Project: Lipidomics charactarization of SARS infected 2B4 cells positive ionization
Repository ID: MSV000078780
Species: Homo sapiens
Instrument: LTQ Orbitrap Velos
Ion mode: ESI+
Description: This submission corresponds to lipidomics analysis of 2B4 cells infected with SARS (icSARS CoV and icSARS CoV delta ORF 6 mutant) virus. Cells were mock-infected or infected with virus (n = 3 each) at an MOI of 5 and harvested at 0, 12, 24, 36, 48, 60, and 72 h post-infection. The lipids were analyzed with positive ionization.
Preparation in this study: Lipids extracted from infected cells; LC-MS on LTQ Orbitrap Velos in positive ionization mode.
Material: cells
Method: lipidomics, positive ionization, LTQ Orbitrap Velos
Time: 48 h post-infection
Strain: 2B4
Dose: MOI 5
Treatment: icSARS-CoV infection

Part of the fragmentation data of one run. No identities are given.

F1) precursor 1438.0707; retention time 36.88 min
704.6743	5
705.7132	4
706.5901	92
720.6803	15
732.5850	100
733.5685	6
734.6749	5
746.6753	14
889.6630	5
915.7161	9
916.6897	5
917.6777	7
918.7091	6
1379.0273	6

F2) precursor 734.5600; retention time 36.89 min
183.9954	100
184.9847	27
185.9757	11
376.2850	4

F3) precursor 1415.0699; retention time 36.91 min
706.6073	43
707.5895	100
708.5920	100
709.5780	41
720.5900	5
721.5757	14
722.6057	12
723.5938	7
890.6553	5
891.6660	7
892.6855	5
1356.1007	8

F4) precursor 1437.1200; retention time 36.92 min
703.6343	39
704.6252	66
705.6318	33
706.5820	14
707.6561	15
718.6754	3
730.5800	13
731.5916	16
732.5801	45
733.6012	85
734.6477	55
746.6614	7
747.6663	8
748.6927	6
915.7206	42
916.6903	100
917.6836	93
1378.2207	4

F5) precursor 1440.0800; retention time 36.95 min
706.5420	58
707.5712	100
708.5645	53
720.5835	9
721.5774	13
722.5920	8
732.5815	61
733.5659	98
734.5634	72
746.5872	6
747.5909	15
748.6079	11
890.6633	5
891.6456	4
916.6622	6
917.6326	5
1381.0449	12

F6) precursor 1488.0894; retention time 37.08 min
704.7238	5
706.5719	70
707.6097	5
720.5693	13
732.6462	40
746.7000	4
756.5806	42
770.7383	5
780.6414	4
781.5902	4
782.6082	100
783.7066	5
784.6788	4
785.7135	4
796.7434	11
889.7329	4
965.7543	5
966.7673	5
967.7646	6
968.6914	6
1429.1455	10

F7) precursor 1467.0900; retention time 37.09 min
703.6033	27
706.5486	8
707.6603	6
732.5972	46
733.5781	100
734.5826	97
735.5857	50
746.6819	5
747.6185	12
748.7337	15
749.6483	6
760.6707	8
761.6774	11
764.6732	35
778.5908	5
917.6918	5
918.7426	4
947.6753	31
1408.2451	11

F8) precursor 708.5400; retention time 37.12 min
184.0725	100
185.0762	25
186.0769	12

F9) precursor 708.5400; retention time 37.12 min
184.0325	100
185.0121	34
186.0258	14

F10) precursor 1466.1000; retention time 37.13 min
706.5841	5
732.5955	59
733.5946	100
734.6075	66
746.6482	8
747.6395	15
748.7081	7
760.6450	6
916.6538	5
917.7015	5
1407.1499	5

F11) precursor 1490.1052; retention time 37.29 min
706.5806	3
707.5846	3
732.5946	92
733.6199	6
734.6103	4
746.6329	14
756.5963	3
757.7830	7
758.6151	100
772.6096	14
783.7065	5
784.6315	4
915.6881	5
941.6371	5
1431.1443	7

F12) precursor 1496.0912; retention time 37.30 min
706.7531	5
732.5831	78
733.2178	4
746.7130	11
764.6163	100
778.6482	12
790.7076	7
915.7168	5
947.7373	5
1437.1620	6

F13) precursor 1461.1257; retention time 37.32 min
703.5749	55
717.6606	5
728.6014	6
729.6769	6
754.5334	6
755.6023	4
757.6505	5
758.5848	83
772.6990	9
940.7278	5
941.6746	100
942.2946	4

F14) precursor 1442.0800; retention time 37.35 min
184.0723	100
185.0759	22
186.0769	11

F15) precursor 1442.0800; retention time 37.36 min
706.5771	29
707.5803	72
708.5868	94
709.6014	66
710.5986	22
720.6442	3
721.6594	7
722.6254	12
723.6830	9
724.7758	3
732.5995	22
733.6089	69
734.6034	100
735.6072	78
736.6104	33
746.6735	5
747.6537	10
748.6334	15
749.6267	12
890.7688	4
891.7687	5
892.7418	5
917.7788	4
918.7162	5
1383.1333	12

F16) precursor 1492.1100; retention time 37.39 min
732.5999	65
733.6300	88
734.6711	48
746.6841	6
747.6787	11
748.7091	8
758.6273	56
759.6209	100
760.6247	88
772.7002	8
773.6332	10
774.6306	11
915.6953	5
916.8243	6
917.8031	4
942.6973	5
943.6876	3
1433.1744	14

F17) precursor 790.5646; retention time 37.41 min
184.0220	29
605.5596	100
606.2676	3
649.5506	14

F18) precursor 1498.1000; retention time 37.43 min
706.6424	3
707.6336	4
732.5742	65
733.5904	80
734.6010	45
746.6117	10
747.6927	11
748.6055	6
764.5682	51
765.6193	100
766.6124	96
778.6593	5
779.6272	12
780.6974	12
791.6853	4
792.6581	9
794.6541	3
915.8032	4
916.7346	5
917.7433	4
948.7600	4
978.7435	4
1439.1025	10

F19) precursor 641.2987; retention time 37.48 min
267.2202	70
339.9837	21
584.3508	15
585.3720	7
624.2270	100

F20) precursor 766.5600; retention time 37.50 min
184.0370	100
185.0186	16
186.0542	5
525.3518	4
526.3951	4
624.5373	3
625.5510	36

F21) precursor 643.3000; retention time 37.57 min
267.2708	33
268.2532	14
269.2750	14
340.0783	7
341.0526	6
342.0928	8
624.7967	4
626.2135	100

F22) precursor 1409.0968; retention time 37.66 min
676.6057	3
703.6095	51
706.5385	54
707.2000	3
720.5545	8
732.5546	3
889.6613	100

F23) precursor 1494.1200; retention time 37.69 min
184.0724	100
185.0763	21
186.0772	10

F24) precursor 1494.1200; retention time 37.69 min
703.6707	3
704.6805	4
732.6210	38
733.5881	65
734.5881	82
735.5955	61
736.6366	20
746.6509	4
747.6590	9
748.6597	9
749.6510	10
758.7005	24
759.6216	61
760.6064	100
761.6074	88
762.6357	37
773.6740	6
774.6446	17
775.6403	12
776.7007	3
791.6720	6
819.8257	4
917.7517	5
918.6702	4
943.7085	7
973.8081	6
974.8063	5
1435.1422	15

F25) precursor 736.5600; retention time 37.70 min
184.0724	100
185.0762	37
186.0768	45
187.0805	12

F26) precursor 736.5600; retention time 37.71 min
184.0064	100
184.9983	54
186.0091	54
186.9980	15
187.9688	3
595.4951	6

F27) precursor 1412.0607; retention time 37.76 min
706.5471	99
707.5684	100
708.3723	5
720.5637	13
721.5773	14
889.6382	6
890.7148	8
1354.1343	6

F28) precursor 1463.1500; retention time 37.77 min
703.6155	27
704.7363	28
705.7096	16
707.6179	13
718.7169	4
719.9596	4
729.9194	7
730.5276	14
731.6085	9
732.5292	22
733.7117	63
747.7787	4
758.7509	34
759.6190	64
760.6124	79
761.5913	6
771.6973	6
772.8688	6
773.7950	6
843.7190	4
856.6096	4
887.6400	7
888.8734	5
915.7762	9
917.9508	5
941.7340	27
942.7898	100
943.7705	67

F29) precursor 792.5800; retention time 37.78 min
184.0493	100
185.0250	12
525.3627	4
607.6430	14
623.5848	3
651.6001	4

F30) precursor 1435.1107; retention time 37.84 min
703.6201	49
717.6412	4
732.5869	74
733.3622	4
746.7039	9
915.6799	100

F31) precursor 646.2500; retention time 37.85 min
267.2094	16
268.2834	31
269.2481	27
270.2810	13
281.2054	32
283.2318	9
308.2548	9
309.3045	9
311.3205	5
336.2729	9
341.8647	16
342.9612	9
344.1631	5
364.2809	11
390.3014	5
475.3762	7
525.1218	8
571.6190	4
576.6414	4
586.6224	4
589.4023	22
590.4399	11
610.8952	8
615.0266	4
627.7213	30
628.4351	100
629.3221	72
637.1733	29

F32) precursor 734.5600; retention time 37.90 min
184.0584	100
185.0651	29
186.0458	12

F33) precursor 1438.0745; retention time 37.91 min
705.7080	3
706.6005	91
720.5765	12
732.5798	100
733.6492	4
746.5923	14
889.6547	5
915.6987	7
1379.1812	6

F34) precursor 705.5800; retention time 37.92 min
184.0284	100
185.0135	28
186.0094	10
687.6063	15

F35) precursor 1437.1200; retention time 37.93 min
678.6510	20
679.6703	16
685.6335	4
686.6274	5
703.6439	40
704.6044	94
705.6061	62
707.5981	5
718.8868	8
719.6146	7
732.6422	58
733.6354	94
734.6233	56
735.6416	4
746.6831	6
747.7857	12
748.6320	6
758.6256	17
759.7145	21
856.6825	3
915.6483	35
916.6644	100
917.7520	73
943.7418	3
1378.1434	3

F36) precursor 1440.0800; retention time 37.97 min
706.5701	57
707.5664	100
708.5647	53
720.5973	6
721.6771	11
722.6856	5
732.5839	59
733.5917	97
734.5939	62
735.5453	3
746.5670	9
747.6195	15
748.7317	10
890.7767	6
915.7251	4
916.6532	7
917.7930	4
1381.0892	11

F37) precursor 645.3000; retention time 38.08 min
267.2157	15
268.2484	21
269.3268	40
270.3221	8
293.2126	3
342.0632	9
343.0381	9
344.0950	4
626.8594	7
627.6683	27
628.3434	100
637.0529	5

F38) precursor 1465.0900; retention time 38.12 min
706.5537	5
707.6307	5
732.5859	99
733.5620	100
734.2638	4
746.5876	13
747.6145	14
758.5728	6
759.6178	5
915.6571	5
916.6674	6
1406.1793	6

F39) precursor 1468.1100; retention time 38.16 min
707.6210	3
708.6658	4
732.6450	33
733.6343	74
734.6363	100
735.6350	81
736.6449	42
746.7095	5
747.7148	10
748.6373	12
749.6567	11
750.7314	5
759.6800	4
760.6938	7
761.7285	5
916.8623	3
917.7952	6
918.7183	5
919.7434	4
1409.2498	8

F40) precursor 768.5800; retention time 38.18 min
184.0429	100
185.0270	25
186.0178	9
627.5753	18
751.5182	3

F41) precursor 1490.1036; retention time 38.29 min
732.5870	91
746.6067	13
758.5981	100
772.6215	14
915.6870	5
941.7319	6
1431.1862	5

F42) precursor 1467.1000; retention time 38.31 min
706.6278	4
707.6725	4
708.6438	4
732.5873	42
733.5990	95
734.6009	100
735.5887	43
746.6376	7
747.6570	13
748.6382	15
749.6398	7
759.6361	6
760.6830	5
761.6358	4
916.6593	5
917.7517	6
918.7306	3
1408.1638	8

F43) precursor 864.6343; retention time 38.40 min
104.1063	4
184.0725	96
185.0771	9
214.7478	3
219.2082	4
256.2612	13
266.2844	9
277.9634	3
284.2924	19
300.0731	4
302.3026	7
396.7499	3
408.9073	3
427.6788	3
522.5214	100
524.3727	4
540.5289	6
569.7234	4
645.1282	3
694.9348	4
711.3884	3

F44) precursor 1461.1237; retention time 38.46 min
678.5915	6
679.6317	3
702.6406	6
703.6210	57
717.7411	4
729.6233	6
732.5992	5
758.6109	81
759.7191	5
772.5871	10
782.6460	3
783.7018	4
915.7399	6
941.6929	100
1402.3044	3

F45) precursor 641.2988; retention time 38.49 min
249.2085	3
267.2112	65
339.9892	20
624.2222	100

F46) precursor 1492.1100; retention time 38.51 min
732.6302	53
733.6357	86
734.6978	46
746.6012	6
747.7393	14
748.7374	5
758.6640	58
759.6432	100
760.6522	66
772.6852	7
773.6902	13
774.7245	8
916.6288	4
917.7977	3
942.7878	5
1433.1627	11

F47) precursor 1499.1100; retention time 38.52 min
717.7144	3
732.5905	47
733.5922	41
746.6053	10
747.5688	7
766.6117	99
767.6321	100
780.6375	13
781.6049	12
782.6273	3
792.7096	5
793.7017	6
915.6420	5
916.7593	6
1440.1682	9

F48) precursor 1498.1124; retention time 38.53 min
706.5493	4
716.7506	3
732.5773	54
746.6002	10
758.7225	3
766.6100	100
767.3741	5
780.6863	13
792.7145	8
915.7037	6
949.7762	3
1439.2261	5

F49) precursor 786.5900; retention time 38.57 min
184.0725	100
185.0760	21
186.0768	10

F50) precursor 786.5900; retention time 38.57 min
184.0280	100
185.0280	24
186.0208	10
645.5297	13
743.5097	16

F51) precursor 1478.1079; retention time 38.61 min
719.8260	3
720.6209	85
732.6086	17
734.7045	13
746.6140	17
758.6186	100
759.3315	6
760.6729	3
772.6635	12
903.7041	6
941.7269	6
1419.1440	6
